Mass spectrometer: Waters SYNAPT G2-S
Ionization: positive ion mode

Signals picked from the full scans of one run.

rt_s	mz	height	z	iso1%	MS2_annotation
617	445.1197	1.6e4	1	42
617	207.0328	1.4e4	-	-
617	341.0184	8.4e3	-	-
617	429.0886	7.6e3	-	-
617	479.3337	6.6e3	1	30
617	266.9995	6.0e3	-	-
617	430.0892	3.8e3	-	-
617	111.0921	3.0e3	-	-
617	167.1548	2.8e3	-	-
620	284.2949	5.3e4	-	-
620	339.2882	1.0e4	-	-
620	645.4692	9.3e3	1	25
620	139.1234	7.5e3	-	-	C8H15N2+
620	427.3390	7.4e3	-	-
620	171.1498	3.9e3	-	-
620	591.3866	3.8e3	-	-
620	587.3907	2.7e3	-	-
620	607.3587	2.6e3	-	-
624	310.3109	1.7e4	-	-
624	493.3494	1.1e4	-	-
624	509.3233	5.1e3	-	-
624	623.4510	3.6e3	-	-
624	582.4933	3.3e3	-	-
624	644.4790	3.3e3	-	-
624	535.3384	3.0e3	-	-
624	593.3454	2.9e3	-	-
629	519.4102	4.6e3	-	-
629	153.1392	3.7e3	-	-
629	535.3937	3.4e3	-	-
633	507.3643	1.6e4	-	-
633	523.3399	8.5e3	-	-
633	549.3547	6.1e3	1	34
633	534.3843	4.2e3	-	-
633	493.3890	3.6e3	-	-
633	505.3862	2.5e3	-	-
637	413.2662	7.8e4	1	23
637	429.2402	3.6e4	1	23
637	393.2975	1.7e4	-	-
637	524.4512	1.2e4	-	-
637	149.0238	9.7e3	-	-
